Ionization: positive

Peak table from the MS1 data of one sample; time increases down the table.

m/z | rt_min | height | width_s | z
871.328 | 4.89 | 3.9e1 | 5 | -
772.092 | 4.90 | 4.9e1 | 4 | -
434.025 | 4.90 | 3.1e1 | 5 | -
698.191 | 4.90 | 1.1e2 | 3 | -
468.966 | 4.90 | 9.5e1 | 4 | -
806.060 | 4.90 | 8.5e1 | 4 | -
808.065 | 4.90 | 7.4e1 | 2 | -
1132.092 | 4.90 | 7.4e1 | 4 | -
785.079 | 4.90 | 7.1e1 | 9 | -
527.102 | 4.90 | 6.7e1 | 3 | -
381.041 | 4.90 | 6.0e1 | 9 | -
775.058 | 4.90 | 5.8e1 | 5 | -
524.030 | 4.90 | 5.3e1 | 5 | -
658.920 | 4.90 | 4.9e1 | 4 | -
656.930 | 4.90 | 4.1e1 | 4 | -
403.008 | 4.90 | 4.1e1 | 4 | -
425.157 | 4.90 | 3.7e1 | 3 | -
949.029 | 4.90 | 3.4e1 | 3 | -
723.057 | 4.91 | 1.3e2 | 4 | 1
866.971 | 4.91 | 1.1e2 | 4 | -
440.026 | 4.91 | 1.1e2 | 5 | -
1131.103 | 4.91 | 9.9e1 | 2 | -
749.101 | 4.91 | 9.6e1 | 7 | -
933.188 | 4.91 | 8.6e1 | 3 | -
858.972 | 4.91 | 8.0e1 | 4 | -
1130.104 | 4.91 | 7.9e1 | 4 | -
305.029 | 4.91 | 7.9e1 | 4 | -
807.060 | 4.91 | 7.2e1 | 5 | -
791.018 | 4.91 | 7.0e1 | 3 | -
751.074 | 4.91 | 6.4e1 | 5 | -
753.066 | 4.91 | 6.2e1 | 3 | -
654.958 | 4.91 | 6.1e1 | 5 | -
467.971 | 4.91 | 5.7e1 | 5 | -
1128.097 | 4.91 | 5.5e1 | 3 | -
547.142 | 4.91 | 5.4e1 | 3 | -
1203.045 | 4.91 | 5.3e1 | 4 | -
390.001 | 4.91 | 4.5e1 | 5 | -
655.946 | 4.91 | 4.4e1 | 3 | -
768.098 | 4.91 | 4.4e1 | 8 | -
868.969 | 4.91 | 4.2e1 | 2 | -
535.021 | 4.91 | 3.7e1 | 4 | -
1138.090 | 4.91 | 3.5e1 | 2 | -
484.974 | 4.91 | 3.4e1 | 5 | -
433.023 | 4.91 | 3.3e1 | 4 | -
861.978 | 4.92 | 1.3e2 | 5 | -
372.125 | 4.92 | 8.4e1 | 3 | -
327.070 | 4.92 | 7.8e1 | 8 | -
466.966 | 4.92 | 6.8e1 | 6 | -
347.097 | 4.92 | 5.7e1 | 3 | -
381.045 | 4.92 | 5.5e1 | 4 | -
600.060 | 4.92 | 4.9e1 | 3 | -
464.969 | 4.92 | 4.5e1 | 4 | -
470.976 | 4.92 | 4.3e1 | 4 | -
747.113 | 4.92 | 4.2e1 | 4 | -
421.994 | 4.92 | 3.8e1 | 4 | -
576.032 | 4.94 | 1.3e2 | 3 | -
180.033 | 4.94 | 5.3e1 | 3 | -
297.082 | 4.94 | 4.3e1 | 30 | -
235.972 | 4.94 | 3.6e1 | 8 | -
583.929 | 4.94 | 3.6e1 | 6 | -
279.960 | 4.95 | 7.0e1 | 4 | -
209.157 | 4.95 | 5.7e1 | 4 | -
119.054 | 4.95 | 4.9e1 | 3 | -
161.955 | 4.96 | 4.5e1 | 2 | -
559.192 | 4.96 | 3.0e1 | 3 | -
182.965 | 4.96 | 5.5e1 | 8 | -
903.167 | 4.96 | 4.5e1 | 5 | -
903.151 | 4.97 | 5.7e1 | 5 | -
341.134 | 4.99 | 8.8e1 | 3 | -
539.236 | 4.99 | 4.4e1 | 7 | 1
355.117 | 5.03 | 1.2e2 | 2 | -
563.072 | 5.03 | 8.0e1 | 3 | -
191.034 | 5.03 | 3.1e1 | 4 | -
559.208 | 5.06 | 4.8e1 | 4 | -
114.960 | 5.06 | 4.7e1 | 26 | -
130.968 | 5.06 | 3.7e1 | 24 | -
615.122 | 5.07 | 9.8e1 | 2 | 1
335.058 | 5.07 | 7.2e1 | 3 | -
408.990 | 5.07 | 7.0e1 | 3 | -
537.121 | 5.07 | 5.4e1 | 5 | -
119.961 | 5.07 | 3.5e1 | 11 | -
125.967 | 5.07 | 6.5e1 | 28 | -
391.079 | 5.07 | 3.0e1 | 5 | -
147.936 | 5.08 | 7.1e1 | 23 | -
182.080 | 5.08 | 5.9e1 | 3 | -
160.042 | 5.09 | 4.0e1 | 6 | -
100.961 | 5.09 | 3.2e1 | 11 | -
350.116 | 5.10 | 1.0e2 | 3 | 1
182.962 | 5.10 | 5.9e1 | 7 | -
142.990 | 5.10 | 4.2e1 | 19 | -
149.932 | 5.12 | 5.4e1 | 5 | -
393.072 | 5.12 | 5.3e1 | 4 | -
186.971 | 5.13 | 1.0e2 | 7 | -
101.967 | 5.15 | 8.3e1 | 27 | -
209.154 | 5.15 | 5.0e1 | 3 | -
651.268 | 5.16 | 7.9e1 | 4 | -
601.274 | 5.16 | 3.1e1 | 6 | -
142.987 | 5.17 | 5.2e1 | 5 | -
292.014 | 5.18 | 7.0e1 | 3 | -
250.985 | 5.18 | 6.1e1 | 3 | -
